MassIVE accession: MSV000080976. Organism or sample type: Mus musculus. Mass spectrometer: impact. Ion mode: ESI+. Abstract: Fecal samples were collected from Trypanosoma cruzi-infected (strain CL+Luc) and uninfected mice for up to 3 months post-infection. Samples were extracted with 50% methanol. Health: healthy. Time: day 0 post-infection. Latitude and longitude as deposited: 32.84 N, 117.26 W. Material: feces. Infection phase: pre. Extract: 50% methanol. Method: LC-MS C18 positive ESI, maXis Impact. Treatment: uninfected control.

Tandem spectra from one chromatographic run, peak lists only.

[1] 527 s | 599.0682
(103.0455,16)
(117.0964,37)
(133.0910,15)
(157.1106,15)
(313.2055,22)
(331.2135,25)
(363.1645,27)
(371.2482,17)
(389.2516,27)
(447.2964,23)
(479.2560,14)
(505.3345,20)
(563.3774,17)
(596.0538,83)
(596.3887,100)
(596.7311,29)
(597.0607,25)
(597.3765,19)

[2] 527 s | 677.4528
(99.0853,11)
(117.0970,19)
(133.0914,14)
(157.1268,13)
(175.1379,15)
(389.2566,12)
(447.2925,11)
(461.2751,6)
(505.3404,6)
(507.3141,7)
(519.3222,11)
(563.3610,7)
(621.4193,7)
(641.4406,39)
(641.9365,17)
(642.4451,7)
(674.4266,11)
(677.4468,100)

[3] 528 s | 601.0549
(99.0869,7)
(117.0962,7)
(175.1370,10)
(233.1801,5)
(313.2020,7)
(331.2106,7)
(363.1682,10)
(389.2524,10)
(396.2284,5)
(421.2050,5)
(425.2474,5)
(447.2937,14)
(454.2664,7)
(505.3434,6)
(563.3812,7)
(564.3924,5)
(595.3411,7)
(601.0548,100)

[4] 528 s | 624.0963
(81.0388,18)
(87.0492,16)
(99.0861,22)
(117.0963,54)
(133.0900,31)
(144.0809,14)
(157.1265,20)
(175.1382,58)
(313.2023,27)
(389.2511,38)
(429.2803,17)
(447.2918,30)
(505.3385,23)
(553.3220,15)
(563.3819,15)
(611.3581,27)
(621.4241,28)
(622.0278,100)

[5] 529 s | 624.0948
(117.0963,44)
(133.0893,20)
(175.1378,29)
(188.1076,17)
(331.2146,23)
(371.2417,26)
(389.2523,21)
(433.7668,19)
(437.2395,23)
(447.2970,49)
(462.2809,17)
(491.2994,21)
(505.3423,25)
(553.3225,25)
(563.3732,17)
(611.3692,18)
(621.4213,31)
(622.0302,100)

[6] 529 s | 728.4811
(87.0490,2)
(115.0806,2)
(117.0961,9)
(157.1081,4)
(157.1289,6)
(175.1370,6)
(186.1280,2)
(233.1792,4)
(306.2798,2)
(389.2510,4)
(447.2563,3)
(447.2936,4)
(505.3335,4)
(563.3442,4)
(621.3838,3)
(679.4127,2)
(703.4534,3)
(728.4826,100)

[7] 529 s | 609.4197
(87.0487,42)
(89.0657,27)
(117.0974,92)
(133.0916,39)
(175.1393,69)
(233.1790,27)
(331.2126,31)
(389.2536,86)
(393.2119,56)
(411.2422,27)
(447.2931,100)
(451.2523,41)
(505.3339,63)
(506.3291,33)
(563.3825,53)
(567.3325,39)
(585.8864,28)
(606.3936,27)

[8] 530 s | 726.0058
(87.0521,27)
(115.0812,57)
(117.0959,100)
(157.1088,35)
(157.1282,43)
(175.1371,92)
(186.1287,34)
(233.1792,63)
(331.2113,27)
(389.2533,35)
(447.2913,48)
(505.3006,39)
(563.3516,27)
(621.3831,36)
(622.3917,28)
(679.4297,38)
(703.4630,41)
(723.1259,26)

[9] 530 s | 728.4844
(87.0496,5)
(115.0822,3)
(117.0963,10)
(157.1268,6)
(175.1392,6)
(215.1493,2)
(306.2874,2)
(313.2031,3)
(389.2224,5)
(389.2527,5)
(447.2630,3)
(447.2923,6)
(505.2989,3)
(505.3370,4)
(563.3665,3)
(621.3860,4)
(699.4808,4)
(728.4832,100)

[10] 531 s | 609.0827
(87.0502,69)
(117.0968,95)
(133.0920,49)
(157.1283,50)
(175.1404,85)
(186.1259,52)
(233.1803,47)
(255.1610,40)
(313.2047,53)
(331.2151,48)
(371.2395,51)
(389.2529,86)
(393.2100,44)
(447.2912,100)
(451.2614,47)
(505.3351,84)
(605.7289,39)
(606.3936,54)

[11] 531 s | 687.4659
(89.0681,57)
(99.0857,42)
(115.0812,47)
(117.0958,100)
(133.0905,58)
(157.1305,43)
(175.1391,100)
(233.1796,47)
(421.2381,29)
(447.2887,30)
(469.2966,29)
(505.3315,42)
(629.4311,40)
(629.7541,40)
(684.4346,52)
(684.9656,30)
(685.2086,58)
(685.4631,48)

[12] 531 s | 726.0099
(115.0809,33)
(117.0959,100)
(157.1119,23)
(175.1384,88)
(186.1303,20)
(233.1758,37)
(313.2051,32)
(389.2224,28)
(389.2575,29)
(447.2631,23)
(447.2987,29)
(563.3376,21)
(621.3820,42)
(679.4631,25)
(699.4785,31)
(722.4999,24)
(722.9948,27)
(723.4522,27)

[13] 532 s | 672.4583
(87.0488,11)
(89.0657,12)
(99.0843,7)
(115.0798,10)
(117.0963,17)
(133.0908,12)
(175.1377,15)
(177.1169,8)
(563.3762,7)
(593.4021,7)
(614.7488,8)
(615.0831,8)
(665.4211,8)
(669.1033,8)
(669.4489,29)
(669.7667,10)
(669.9484,28)
(670.4589,100)

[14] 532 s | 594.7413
(87.0508,33)
(117.0962,100)
(133.0912,28)
(144.0813,26)
(157.1253,28)
(175.1373,43)
(233.1803,24)
(313.2003,66)
(331.2140,34)
(349.1814,25)
(389.2560,48)
(447.2899,51)
(505.3404,55)
(523.3188,28)
(563.3766,58)
(581.3535,24)
(591.3730,30)
(592.3956,24)

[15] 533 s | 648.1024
(87.0500,27)
(99.0865,25)
(115.0819,35)
(117.0958,48)
(133.0914,38)
(175.1373,61)
(217.1118,17)
(233.1776,20)
(331.2121,23)
(447.2926,34)
(463.2891,21)
(505.3431,20)
(563.3705,23)
(644.7586,41)
(645.0929,100)
(645.4224,47)
(645.7575,23)
(646.0822,18)

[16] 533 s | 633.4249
(87.0492,45)
(115.0794,67)
(117.0965,70)
(233.1816,46)
(255.1577,43)
(313.2007,58)
(395.2558,37)
(447.2917,41)
(453.2953,41)
(496.3307,38)
(505.3358,46)
(507.3144,38)
(525.3647,40)
(563.3698,42)
(621.4175,41)
(630.4053,100)
(631.0672,57)
(631.3951,79)

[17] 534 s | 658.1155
(87.0505,46)
(99.0855,49)
(103.0437,42)
(115.0788,69)
(117.0956,100)
(133.0920,74)
(144.0827,47)
(175.1390,86)
(177.1151,47)
(186.1308,54)
(233.1794,59)
(389.2551,90)
(447.2921,72)
(505.3291,42)
(621.4175,52)
(654.7621,44)
(655.0949,50)
(655.4373,49)

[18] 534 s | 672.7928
(87.0491,9)
(99.0864,10)
(108.0918,11)
(115.0816,9)
(117.0956,27)
(133.0897,18)
(157.1239,10)
(175.1382,22)
(347.2071,9)
(349.1877,10)
(505.3288,11)
(614.7402,10)
(615.0795,16)
(651.4135,9)
(669.4426,21)
(669.9494,22)
(670.4584,100)
(670.9575,80)

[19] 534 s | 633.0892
(117.0953,83)
(157.1104,30)
(157.1246,34)
(175.1370,54)
(233.1777,32)
(313.2017,32)
(331.2144,28)
(389.2536,57)
(447.2938,54)
(505.3320,40)
(563.3447,42)
(563.3817,36)
(621.4161,29)
(629.7307,41)
(630.0799,100)
(630.4158,78)
(630.7493,69)
(631.4110,37)

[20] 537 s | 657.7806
(99.0866,30)
(117.0962,100)
(157.1273,35)
(175.1376,89)
(177.1181,42)
(233.1786,33)
(313.2047,26)
(331.2134,28)
(389.2527,46)
(447.2924,85)
(505.3378,39)
(539.3053,37)
(542.3401,26)
(563.3794,37)
(597.3432,29)
(654.4177,50)
(654.7609,35)
(655.4259,58)

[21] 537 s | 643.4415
(87.0497,32)
(99.0873,66)
(115.0801,35)
(117.0959,100)
(133.0911,36)
(157.1274,36)
(175.1389,67)
(233.1799,52)
(389.2561,52)
(409.2737,46)
(438.2899,39)
(447.2938,76)
(505.3368,53)
(549.3561,34)
(563.3854,60)
(611.3704,36)
(621.4223,52)
(640.4232,53)

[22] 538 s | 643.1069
(89.0643,42)
(99.0858,49)
(115.0819,74)
(117.0969,94)
(133.0915,50)
(157.1272,48)
(175.1375,81)
(233.1796,70)
(371.2388,42)
(375.2294,39)
(389.2556,74)
(447.2951,100)
(505.3359,77)
(506.3398,39)
(563.3808,89)
(639.7448,52)
(640.4109,53)
(641.4358,40)

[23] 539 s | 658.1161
(117.0969,75)
(133.0928,35)
(144.0830,33)
(175.1392,59)
(233.1792,55)
(389.2551,61)
(429.2862,34)
(447.2929,50)
(505.3335,38)
(563.3795,38)
(571.8571,26)
(621.4236,31)
(654.4246,77)
(654.7584,100)
(655.0631,29)
(655.0962,45)
(655.3969,39)
(655.4290,47)

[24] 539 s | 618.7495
(87.0507,10)
(115.0821,12)
(117.0957,16)
(157.1252,8)
(175.1375,13)
(233.1783,8)
(313.2069,8)
(389.2547,17)
(447.2955,12)
(454.7696,8)
(503.3254,8)
(505.3370,12)
(563.3788,8)
(615.4072,100)
(615.7402,80)
(616.0746,52)
(616.4097,39)
(616.7451,10)

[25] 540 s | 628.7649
(117.0973,21)
(175.1363,23)
(223.0688,53)
(225.0464,20)
(281.0533,15)
(285.0136,37)
(299.0637,55)
(355.0727,100)
(356.0726,34)
(357.0712,16)
(359.0303,30)
(371.1014,15)
(389.2563,36)
(393.2117,16)
(447.2925,31)
(563.3759,16)
(567.3360,15)
(625.3873,20)

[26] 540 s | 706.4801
(89.0652,33)
(99.0855,38)
(115.0813,58)
(117.0955,100)
(133.0903,64)
(144.0812,30)
(157.1264,59)
(175.1376,69)
(177.1177,76)
(221.1465,27)
(233.1783,50)
(391.2313,27)
(447.2992,27)
(579.3690,27)
(621.4275,29)
(649.0987,28)
(670.4588,37)
(670.9606,34)

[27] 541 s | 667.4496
(81.0351,45)
(99.0881,56)
(103.0440,41)
(117.0960,92)
(133.0920,69)
(151.0901,41)
(175.1392,100)
(313.2057,62)
(389.2500,52)
(447.2559,65)
(447.2957,41)
(563.3738,40)
(645.0942,48)
(664.0844,53)
(664.4385,89)
(664.7633,83)
(665.1033,45)
(665.4402,48)

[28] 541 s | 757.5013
(99.0857,6)
(117.0965,19)
(157.1082,6)
(157.1288,7)
(175.1384,15)
(186.1277,6)
(233.1808,9)
(389.2520,9)
(438.2913,5)
(447.2590,6)
(447.2942,10)
(505.3362,13)
(525.3555,6)
(563.3805,10)
(621.4138,7)
(679.4532,5)
(737.5018,8)
(757.5033,100)

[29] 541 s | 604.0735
(87.0505,27)
(117.0963,18)
(144.0821,9)
(175.1375,21)
(313.2038,9)
(349.1889,11)
(389.2524,20)
(447.2941,23)
(461.2731,9)
(503.3215,9)
(505.3364,15)
(563.3778,9)
(600.7338,69)
(600.9115,18)
(601.0621,100)
(601.1609,12)
(601.4040,40)
(601.7345,20)

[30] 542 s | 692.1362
(87.0504,35)
(89.0654,38)
(99.0870,36)
(115.0808,73)
(117.0968,100)
(133.0914,27)
(157.1267,36)
(175.1374,76)
(177.1181,30)
(233.1764,25)
(313.2051,30)
(331.2112,28)
(389.2516,30)
(447.2977,39)
(563.3732,31)
(688.7767,34)
(689.1151,48)
(689.4514,26)
